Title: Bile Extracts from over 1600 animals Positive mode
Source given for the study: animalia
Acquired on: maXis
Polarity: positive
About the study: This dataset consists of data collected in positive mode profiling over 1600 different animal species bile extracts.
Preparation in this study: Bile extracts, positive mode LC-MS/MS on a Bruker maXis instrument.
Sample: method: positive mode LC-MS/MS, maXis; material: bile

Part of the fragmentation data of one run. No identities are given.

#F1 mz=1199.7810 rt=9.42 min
> 1199.781 <100>
> 1197.773 <5>
> 898.498 <3>
> 787.333 <1>
> 786.355 <1>
> 732.312 <1>
> 731.390 <2>
> 731.258 <2>
> 725.537 <3>
> 677.233 <2>
> 676.290 <2>
> 352.904 <2>
> 219.129 <1>

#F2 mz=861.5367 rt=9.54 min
> 859.561 <7>
> 796.473 <7>
> 793.489 <7>
> 727.577 <9>
> 726.549 <39>
> 725.551 <60>
> 725.469 <7>
> 668.464 <10>
> 668.335 <6>
> 667.471 <27>
> 667.396 <7>
> 666.484 <100>
> 545.466 <8>
> 543.492 <23>
> 542.493 <81>
> 542.436 <19>
> 540.487 <6>
> 447.248 <6>
> 352.883 <6>
> 329.996 <6>
> 303.882 <9>
> 235.114 <6>
> 226.956 <31>
> 216.925 <7>
> 184.063 <8>
> 164.927 <10>
> 148.990 <8>
> 146.981 <16>

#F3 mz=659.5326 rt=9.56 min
> 659.537 <100>
> 657.533 <17>
> 657.444 <11>
> 657.407 <7>
> 641.549 <5>
> 627.428 <4>
> 588.533 <5>
> 335.096 <5>
> 226.943 <10>
> 216.918 <6>
> 193.078 <4>
> 158.964 <9>
> 123.075 <4>
> 95.090 <7>

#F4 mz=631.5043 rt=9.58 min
> 631.503 <100>
> 629.635 <5>
> 629.542 <7>
> 629.473 <7>
> 601.487 <4>
> 600.478 <5>
> 598.552 <4>
> 574.460 <5>
> 563.520 <14>
> 563.477 <5>
> 562.525 <19>
> 562.478 <11>
> 560.492 <8>
> 556.430 <5>
> 226.950 <25>
> 223.034 <5>
> 164.923 <5>
> 158.967 <17>
> 158.948 <6>
> 148.996 <5>

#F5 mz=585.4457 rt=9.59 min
> 585.450 <100>
> 583.621 <3>
> 583.424 <4>
> 582.585 <3>
> 582.460 <3>
> 529.384 <5>
> 528.393 <3>
> 430.046 <2>
> 333.170 <3>
> 216.924 <3>
> 189.052 <2>
> 177.026 <3>
> 137.046 <6>
> 135.009 <2>

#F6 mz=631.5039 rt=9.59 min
> 631.505 <100>
> 629.502 <6>
> 628.557 <5>
> 563.513 <14>
> 562.517 <54>
> 562.314 <5>
> 560.520 <6>
> 560.434 <4>
> 226.948 <25>
> 181.007 <5>
> 158.963 <10>
> 142.937 <5>

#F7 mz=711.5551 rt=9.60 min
> 711.563 <100>
> 709.548 <8>
> 709.504 <7>
> 708.493 <5>
> 654.495 <5>
> 653.482 <5>
> 652.463 <22>
> 642.231 <5>
> 575.500 <9>
> 574.527 <6>
> 530.499 <6>
> 529.479 <9>
> 528.470 <28>
> 234.148 <5>
> 220.154 <5>
> 146.985 <8>
> 142.947 <5>
> 135.005 <8>
> 133.068 <6>
> 130.060 <5>
> 118.092 <8>

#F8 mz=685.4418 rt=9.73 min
> 685.432 <100>
> 683.635 <2>
> 683.498 <2>
> 683.419 <3>
> 683.185 <2>
> 682.553 <4>
> 642.511 <2>
> 641.516 <5>
> 579.196 <2>
> 410.851 <2>
> 345.225 <2>
> 310.886 <2>
> 275.102 <2>
> 226.953 <6>
> 226.928 <3>
> 216.917 <5>
> 200.942 <2>
> 184.071 <10>
> 176.058 <2>
> 175.034 <2>
> 137.135 <2>

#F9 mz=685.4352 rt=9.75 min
> 685.579 <1>
> 685.435 <100>
> 685.153 <1>

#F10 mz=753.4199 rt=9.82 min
> 688.646 <5>
> 687.447 <17>
> 687.260 <4>
> 686.448 <45>
> 685.427 <100>
> 685.298 <9>
> 635.490 <4>
> 607.415 <5>
> 570.514 <9>
> 559.518 <5>
> 551.275 <5>
> 515.464 <4>
> 298.881 <5>
> 226.952 <14>
> 216.916 <10>
> 210.047 <5>
> 200.943 <4>
> 164.912 <5>

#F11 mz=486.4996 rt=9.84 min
> 486.497 <100>
> 484.401 <5>
> 222.043 <5>
> 216.924 <14>
> 213.009 <7>
> 158.963 <12>
> 148.083 <5>

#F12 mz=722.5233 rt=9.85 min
> 686.439 <10>
> 685.432 <100>
> 666.480 <11>
> 588.525 <5>
> 543.485 <4>
> 542.491 <20>
> 146.984 <5>

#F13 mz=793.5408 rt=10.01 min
> 791.552 <8>
> 726.554 <33>
> 725.554 <58>
> 725.448 <6>
> 668.482 <12>
> 667.484 <25>
> 666.485 <95>
> 666.436 <40>
> 666.365 <8>
> 666.310 <8>
> 664.464 <6>
> 544.518 <10>
> 544.489 <10>
> 543.486 <47>
> 543.404 <5>
> 542.483 <100>
> 520.511 <5>
> 315.003 <6>
> 280.265 <6>
> 264.859 <5>
> 227.939 <5>
> 226.948 <10>
> 218.922 <8>
> 216.924 <6>
> 200.952 <5>
> 165.001 <5>
> 158.965 <8>
> 146.984 <21>

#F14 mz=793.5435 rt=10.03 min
> 775.686 <4>
> 727.562 <10>
> 726.565 <15>
> 726.517 <16>
> 726.431 <5>
> 725.550 <75>
> 668.512 <7>
> 667.484 <28>
> 667.434 <15>
> 666.481 <100>
> 666.357 <7>
> 607.366 <4>
> 602.305 <5>
> 544.495 <10>
> 543.489 <29>
> 542.490 <74>
> 520.505 <6>
> 503.484 <5>
> 502.511 <7>
> 495.226 <4>
> 362.896 <5>
> 335.145 <4>
> 226.950 <25>
> 216.928 <8>
> 158.967 <11>
> 146.990 <16>
> 146.970 <6>
> 129.995 <5>

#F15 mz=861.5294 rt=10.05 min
> 859.747 <6>
> 807.719 <6>
> 728.585 <7>
> 726.561 <52>
> 726.467 <13>
> 725.547 <89>
> 723.526 <7>
> 677.393 <6>
> 668.494 <9>
> 668.462 <8>
> 667.488 <41>
> 667.397 <8>
> 666.481 <86>
> 666.403 <17>
> 666.329 <11>
> 589.539 <6>
> 544.499 <8>
> 543.488 <30>
> 542.487 <100>
> 542.381 <8>
> 335.127 <7>
> 299.126 <7>
> 226.953 <34>
> 216.924 <18>
> 198.129 <15>
> 161.022 <7>
> 159.107 <6>
> 158.962 <17>

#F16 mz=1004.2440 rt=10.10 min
> 1004.241 <100>
> 432.084 <4>
> 431.088 <7>
> 430.921 <6>
> 430.082 <6>
> 429.073 <5>
> 374.103 <4>
> 373.095 <12>
> 372.098 <9>
> 371.087 <6>
> 362.918 <6>
> 361.027 <8>
> 360.022 <5>
> 359.061 <4>
> 359.016 <7>
> 358.064 <6>
> 357.066 <18>
> 356.062 <14>
> 355.067 <21>
> 302.053 <5>
> 299.060 <19>
> 286.996 <4>
> 284.971 <4>
> 239.097 <5>
> 226.948 <28>
> 223.067 <12>
> 167.060 <4>
> 158.963 <10>

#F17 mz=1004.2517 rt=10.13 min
> 1004.250 <100>
> 447.100 <2>
> 431.093 <4>
> 430.088 <4>
> 429.093 <4>
> 373.101 <5>
> 372.090 <6>
> 371.100 <7>
> 362.035 <3>
> 361.022 <7>
> 360.028 <6>
> 359.030 <8>
> 358.065 <3>
> 357.067 <17>
> 356.068 <15>
> 355.067 <18>
> 341.004 <2>
> 301.058 <7>
> 300.066 <4>
> 299.057 <7>
> 297.081 <2>
> 285.010 <3>
> 239.100 <3>
> 226.952 <5>
> 225.042 <3>
> 223.062 <4>
> 167.057 <4>
> 158.961 <3>

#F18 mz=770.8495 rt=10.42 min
> 767.583 <8>
> 726.627 <5>
> 705.622 <22>
> 704.614 <57>
> 632.527 <5>
> 565.476 <6>
> 565.425 <5>
> 503.297 <5>
> 430.919 <12>
> 388.249 <5>
> 363.928 <5>
> 362.925 <20>
> 362.242 <6>
> 328.231 <5>
> 325.234 <5>
> 294.943 <6>
> 294.924 <5>
> 226.951 <100>
> 226.839 <5>
> 193.157 <4>
> 158.969 <16>
> 158.937 <8>
> 146.975 <4>
> 142.942 <4>

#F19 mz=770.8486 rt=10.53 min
> 768.643 <4>
> 705.645 <3>
> 704.625 <13>
> 565.433 <4>
> 487.156 <3>
> 431.893 <5>
> 430.911 <9>
> 362.926 <17>
> 336.911 <4>
> 294.942 <10>
> 226.953 <100>
> 158.966 <25>
> 156.952 <3>

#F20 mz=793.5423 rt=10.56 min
> 728.579 <9>
> 727.579 <15>
> 727.524 <11>
> 726.555 <41>
> 725.544 <53>
> 667.491 <38>
> 666.483 <100>
> 666.381 <19>
> 544.503 <10>
> 543.488 <42>
> 542.496 <85>
> 502.513 <10>
> 502.327 <5>
> 355.148 <6>
> 226.950 <19>
> 200.942 <7>
> 184.079 <7>
> 176.064 <7>
> 158.971 <18>
> 146.985 <29>

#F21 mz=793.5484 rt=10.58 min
> 728.591 <7>
> 728.536 <8>
> 727.562 <14>
> 726.649 <7>
> 726.562 <49>
> 725.555 <63>
> 725.460 <7>
> 725.409 <6>
> 723.414 <6>
> 709.413 <6>
> 709.345 <6>
> 668.493 <16>
> 667.497 <41>
> 667.425 <12>
> 666.483 <100>
> 544.497 <11>
> 544.439 <6>
> 543.491 <23>
> 542.493 <62>
> 542.395 <10>
> 371.028 <5>
> 298.025 <6>
> 252.960 <6>
> 226.954 <17>
> 216.921 <9>
> 158.965 <7>
> 146.987 <31>
> 146.966 <18>

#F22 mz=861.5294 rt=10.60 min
> 727.607 <10>
> 727.558 <6>
> 726.562 <27>
> 726.519 <23>
> 725.551 <94>
> 725.410 <8>
> 686.564 <6>
> 668.476 <8>
> 667.487 <40>
> 667.433 <12>
> 666.478 <90>
> 666.412 <22>
> 666.330 <9>
> 543.497 <38>
> 542.489 <100>
> 454.864 <5>
> 422.880 <6>
> 362.924 <6>
> 294.929 <7>
> 270.969 <8>
> 227.950 <8>
> 226.948 <43>
> 184.072 <6>
> 164.923 <7>
> 158.967 <9>
> 158.935 <7>
> 146.985 <7>
> 104.085 <6>

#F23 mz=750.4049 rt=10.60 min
> 746.582 <5>
> 712.391 <17>
> 711.379 <44>
> 711.255 <8>
> 710.385 <60>
> 710.319 <10>
> 709.385 <100>
> 709.238 <8>
> 696.371 <6>
> 694.311 <7>
> 693.350 <5>
> 685.421 <7>
> 617.566 <5>
> 617.506 <6>
> 616.549 <5>
> 570.519 <4>
> 469.334 <5>
> 424.172 <5>
> 379.921 <5>
> 342.859 <5>
> 270.973 <11>
> 261.032 <4>
> 226.943 <7>
> 226.919 <5>
> 217.081 <5>
> 158.964 <8>
> 153.020 <4>
> 135.006 <7>

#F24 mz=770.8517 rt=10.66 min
> 768.748 <5>
> 767.634 <4>
> 634.969 <4>
> 569.055 <4>
> 430.899 <9>
> 411.936 <13>
> 363.936 <5>
> 362.917 <18>
> 303.173 <4>
> 294.947 <9>
> 294.919 <10>
> 287.165 <4>
> 227.958 <9>
> 226.951 <100>
> 221.135 <4>
> 176.069 <5>
> 158.967 <22>
> 156.985 <5>
> 146.977 <4>

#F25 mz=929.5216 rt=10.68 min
> 862.530 <7>
> 727.557 <7>
> 726.561 <39>
> 726.398 <8>
> 725.555 <100>
> 725.431 <11>
> 725.382 <10>
> 668.496 <5>
> 668.353 <6>
> 667.482 <25>
> 666.487 <59>
> 666.407 <10>
> 543.491 <19>
> 543.452 <6>
> 542.475 <25>
> 387.234 <7>
> 362.920 <6>
> 352.898 <7>
> 270.976 <6>
> 226.951 <45>
> 216.921 <12>
> 200.949 <6>
> 176.074 <8>
> 158.964 <18>
> 137.048 <6>

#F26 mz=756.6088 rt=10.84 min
> 754.745 <8>
> 754.668 <9>
> 753.709 <5>
> 694.503 <7>
> 692.634 <7>
> 690.614 <16>
> 689.619 <41>
> 689.540 <7>
> 688.628 <100>
> 688.542 <11>
> 686.645 <5>
> 686.583 <9>
> 571.507 <6>
> 570.491 <8>
> 455.246 <5>
> 350.958 <6>
> 295.114 <5>
> 281.997 <5>
> 281.006 <7>
> 226.959 <15>
> 216.927 <9>
> 184.076 <12>
> 168.010 <6>
> 158.953 <9>

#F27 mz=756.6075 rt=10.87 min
> 754.753 <9>
> 754.588 <7>
> 753.523 <7>
> 709.593 <5>
> 692.623 <15>
> 690.629 <11>
> 689.622 <46>
> 689.527 <8>
> 688.628 <100>
> 673.480 <5>
> 570.522 <5>
> 421.232 <5>
> 418.174 <4>
> 352.894 <5>
> 270.977 <5>
> 246.967 <5>
> 226.951 <9>
> 221.975 <4>
> 213.001 <4>
> 158.968 <9>

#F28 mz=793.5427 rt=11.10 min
> 728.539 <10>
> 727.560 <7>
> 726.561 <25>
> 725.554 <59>
> 725.450 <7>
> 725.343 <7>
> 668.493 <6>
> 667.828 <6>
> 667.474 <36>
> 666.483 <91>
> 666.365 <9>
> 591.230 <6>
> 544.499 <8>
> 543.484 <35>
> 542.489 <100>
> 520.500 <8>
> 455.344 <6>
> 319.102 <6>
> 301.173 <6>
> 294.910 <6>
> 246.992 <8>
> 226.948 <28>
> 200.952 <6>
> 187.007 <6>
> 164.987 <10>
> 158.967 <6>
> 146.982 <44>
> 118.941 <6>

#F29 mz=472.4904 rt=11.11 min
> 472.485 <100>
> 198.993 <6>
> 135.002 <26>
> 134.025 <6>

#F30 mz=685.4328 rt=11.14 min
> 685.434 <100>
> 652.565 <6>
> 626.400 <6>
> 619.536 <6>
> 618.577 <17>
> 553.041 <5>
> 294.934 <7>
> 256.194 <5>
> 226.949 <8>
> 225.979 <5>
> 206.172 <6>
> 184.072 <21>
> 158.947 <6>
> 142.937 <6>
> 135.006 <7>
> 132.968 <5>
> 107.975 <6>

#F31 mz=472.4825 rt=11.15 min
> 472.483 <100>
> 424.298 <4>
> 200.954 <7>
> 158.962 <7>
> 135.006 <25>

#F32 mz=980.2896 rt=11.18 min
> 503.104 <17>
> 431.085 <12>
> 430.085 <19>
> 429.089 <42>
> 418.992 <8>
> 415.033 <32>
> 361.028 <14>
> 360.025 <15>
> 359.028 <80>
> 357.071 <10>
> 356.068 <30>
> 355.068 <76>
> 340.987 <12>
> 303.022 <9>
> 301.055 <20>
> 300.060 <37>
> 299.058 <100>
> 299.020 <15>
> 295.101 <9>
> 285.010 <9>
> 281.052 <12>
> 241.091 <8>
> 240.096 <20>
> 239.097 <95>
> 226.950 <15>
> 225.044 <48>
> 221.086 <12>
> 167.057 <41>

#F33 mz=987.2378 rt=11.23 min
> 987.239 <69>
> 985.235 <100>
> 985.163 <35>
> 852.724 <9>
> 851.683 <13>
> 506.098 <12>
> 505.095 <18>
> 431.094 <9>
> 362.927 <9>
> 361.030 <17>
> 360.032 <16>
> 359.028 <21>
> 358.074 <10>
> 357.064 <15>
> 356.070 <14>
> 355.071 <21>
> 301.061 <21>
> 300.068 <11>
> 300.051 <10>
> 299.064 <20>
> 281.048 <8>
> 241.094 <12>
> 240.096 <9>
> 239.099 <21>
> 226.951 <23>
> 225.044 <14>
> 168.051 <14>
> 167.058 <13>

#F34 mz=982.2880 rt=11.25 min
> 505.107 <8>
> 504.107 <11>
> 503.112 <14>
> 431.087 <12>
> 430.093 <18>
> 429.089 <45>
> 416.023 <8>
> 415.031 <19>
> 373.073 <11>
> 361.027 <13>
> 360.027 <23>
> 359.031 <71>
> 357.069 <20>
> 356.072 <20>
> 355.071 <72>
> 301.063 <15>
> 300.066 <22>
> 299.063 <100>
> 295.098 <11>
> 285.011 <9>
> 281.050 <12>
> 241.092 <8>
> 240.093 <19>
> 239.094 <85>
> 226.046 <12>
> 225.044 <33>
> 221.084 <15>
> 167.055 <39>

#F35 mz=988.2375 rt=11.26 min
> 988.249 <52>
> 986.237 <99>
> 985.244 <100>
> 985.138 <16>
> 853.564 <7>
> 852.719 <13>
> 851.711 <18>
> 851.664 <7>
> 851.612 <7>
> 725.557 <8>
> 432.079 <14>
> 431.100 <8>
> 429.080 <8>
> 362.923 <9>
> 361.028 <8>
> 359.027 <9>
> 357.060 <10>
> 357.040 <8>
> 356.074 <9>
> 301.062 <17>
> 300.050 <7>
> 299.063 <18>
> 241.095 <28>
> 239.100 <21>
> 226.952 <23>
> 225.046 <26>
> 168.057 <11>
> 158.970 <7>

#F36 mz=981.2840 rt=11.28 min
> 505.102 <8>
> 504.105 <16>
> 503.105 <29>
> 503.061 <11>
> 431.089 <14>
> 430.081 <19>
> 429.088 <41>
> 418.992 <9>
> 415.037 <24>
> 373.077 <10>
> 369.107 <9>
> 361.026 <13>
> 360.022 <11>
> 359.026 <49>
> 356.074 <20>
> 355.068 <69>
> 301.059 <19>
> 300.057 <28>
> 299.061 <100>
> 281.052 <12>
> 241.092 <9>
> 240.096 <24>
> 239.094 <79>
> 226.043 <11>
> 225.044 <28>
> 221.087 <13>
> 167.057 <28>
> 149.045 <8>

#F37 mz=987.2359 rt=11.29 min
> 987.239 <100>
> 985.241 <95>
> 985.170 <31>
> 851.707 <10>
> 432.102 <7>
> 431.086 <18>
> 430.901 <7>
> 429.088 <15>
> 416.013 <7>
> 362.011 <7>
> 361.031 <13>
> 359.030 <20>
> 357.068 <25>
> 357.034 <7>
> 356.071 <15>
> 355.071 <12>
> 301.056 <16>
> 300.060 <22>
> 299.058 <25>
> 299.021 <7>
> 241.094 <12>
> 240.090 <14>
> 239.096 <29>
> 226.947 <18>
> 225.038 <12>
> 168.055 <7>
> 167.058 <12>
> 158.969 <8>

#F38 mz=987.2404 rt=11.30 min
> 987.229 <75>
> 985.234 <100>
> 985.071 <13>
> 852.712 <9>
> 851.714 <17>
> 431.083 <8>
> 430.070 <10>
> 429.080 <13>
> 417.033 <13>
> 415.011 <9>
> 362.014 <8>
> 361.022 <16>
> 360.031 <9>
> 359.020 <19>
> 358.065 <13>
> 357.076 <16>
> 355.063 <20>
> 301.067 <21>
> 300.061 <12>
> 299.065 <32>
> 241.089 <14>
> 240.094 <24>
> 239.096 <41>
> 227.036 <15>
> 226.948 <19>
> 225.045 <21>
> 168.065 <10>
> 167.050 <14>

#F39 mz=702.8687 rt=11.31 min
> 362.929 <5>
> 226.949 <45>
> 185.075 <8>
> 184.074 <100>
> 158.964 <19>

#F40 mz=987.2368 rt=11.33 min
> 987.244 <100>
> 985.243 <77>
> 985.073 <12>
> 851.704 <11>
> 505.105 <15>
> 433.071 <14>
> 431.090 <9>
> 429.095 <12>
> 362.031 <14>
> 361.026 <14>
> 360.027 <9>
> 359.972 <9>
> 359.024 <9>
> 357.057 <19>
> 356.071 <23>
> 355.063 <16>
> 302.051 <13>
> 301.067 <23>
> 300.051 <13>
> 299.062 <43>
> 241.092 <17>
> 240.090 <16>
> 239.095 <30>
> 226.953 <18>
> 226.923 <9>
> 226.051 <9>
> 225.042 <22>
> 167.059 <15>

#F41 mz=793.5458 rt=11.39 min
> 791.648 <7>
> 773.694 <6>
> 727.534 <12>
> 726.670 <8>
> 726.558 <28>
> 725.567 <60>
> 723.534 <5>
> 667.481 <35>
> 667.367 <8>
> 666.476 <97>
> 666.364 <6>
> 666.304 <7>
> 640.840 <5>
> 543.486 <26>
> 542.488 <100>
> 542.413 <11>
> 520.515 <5>
> 433.004 <5>
> 374.917 <5>
> 362.314 <6>
> 226.956 <9>
> 158.970 <13>
> 146.981 <21>
> 146.960 <9>

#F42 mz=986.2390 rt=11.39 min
> 986.236 <100>
> 852.713 <12>
> 851.699 <11>
> 432.088 <11>
> 431.084 <30>
> 429.088 <35>
> 416.047 <11>
> 415.034 <19>
> 369.110 <12>
> 362.027 <11>
> 361.027 <37>
> 360.034 <28>
> 359.026 <53>
> 358.071 <11>
> 357.066 <59>
> 356.065 <40>
> 355.066 <43>
> 301.056 <35>
> 300.066 <37>
> 299.058 <74>
> 295.106 <14>
> 241.096 <16>
> 240.094 <30>
> 239.093 <73>
> 226.953 <35>
> 226.042 <14>
> 225.041 <26>
> 167.055 <26>

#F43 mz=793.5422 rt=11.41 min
> 791.628 <8>
> 727.551 <12>
> 726.563 <29>
> 726.433 <6>
> 725.543 <57>
> 725.492 <13>
> 669.483 <6>
> 667.487 <30>
> 666.485 <92>
> 659.618 <5>
> 544.494 <21>
> 543.477 <19>
> 543.423 <7>
> 542.493 <100>
> 226.942 <13>
> 226.921 <7>
> 146.985 <28>
> 104.107 <5>

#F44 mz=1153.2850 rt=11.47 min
> 1153.282 <96>
> 1151.289 <100>
> 1151.075 <9>
> 1151.016 <9>
> 666.466 <11>
> 447.109 <17>
> 431.069 <11>
> 429.083 <12>
> 375.090 <11>
> 374.075 <11>
> 373.090 <24>
> 372.100 <10>
> 371.095 <40>
> 361.030 <14>
> 360.010 <9>
> 359.040 <17>
> 358.067 <10>
> 357.051 <20>
> 356.070 <27>
> 355.074 <41>
> 301.060 <12>
> 300.048 <9>
> 299.062 <14>
> 226.952 <48>
> 224.066 <12>
> 223.059 <13>
> 167.059 <12>
> 158.969 <10>

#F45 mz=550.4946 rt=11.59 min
> 550.501 <100>
> 413.289 <2>

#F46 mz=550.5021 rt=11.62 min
> 550.500 <100>
> 415.239 <3>
> 298.336 <2>
> 280.988 <2>
> 268.064 <2>
> 176.054 <2>
> 158.964 <2>

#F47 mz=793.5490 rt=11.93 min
> 727.580 <9>
> 727.542 <6>
> 726.660 <7>
> 726.553 <26>
> 725.695 <6>
> 725.565 <42>
> 668.482 <16>
> 667.491 <33>
> 667.413 <7>
> 666.486 <81>
> 666.385 <5>
> 544.490 <7>
> 543.503 <27>
> 542.494 <100>
> 538.512 <13>
> 520.515 <6>
> 504.799 <5>
> 502.429 <5>
> 337.307 <5>
> 240.240 <6>
> 226.947 <10>
> 166.096 <6>
> 146.982 <35>
> 146.953 <6>

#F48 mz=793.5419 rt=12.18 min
> 727.558 <11>
> 726.555 <34>
> 725.553 <75>
> 668.487 <10>
> 667.482 <42>
> 666.482 <100>
> 544.489 <8>
> 543.491 <39>
> 542.487 <89>
> 542.379 <5>
> 226.953 <5>
> 184.079 <4>
> 146.982 <21>

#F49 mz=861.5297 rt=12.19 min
> 727.555 <9>
> 726.556 <36>
> 725.554 <100>
> 668.489 <8>
> 667.479 <41>
> 666.479 <91>
> 585.291 <3>
> 584.295 <13>
> 544.491 <6>
> 543.491 <28>
> 542.490 <68>
> 520.508 <5>
> 226.954 <9>
> 146.980 <11>

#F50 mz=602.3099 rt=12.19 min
> 602.307 <100>
> 600.282 <13>
> 474.020 <2>
> 397.372 <2>
> 243.949 <2>
> 226.951 <6>
> 226.011 <7>
> 200.949 <2>
> 197.969 <1>
> 169.984 <5>
> 158.956 <3>
> 142.942 <1>

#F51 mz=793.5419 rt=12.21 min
> 727.562 <9>
> 726.558 <32>
> 726.439 <3>
> 725.554 <77>
> 668.487 <8>
> 667.479 <39>
> 667.368 <4>
> 666.483 <100>
> 544.490 <5>
> 543.494 <27>
> 542.490 <83>
> 520.509 <3>
> 226.951 <8>
> 146.982 <17>
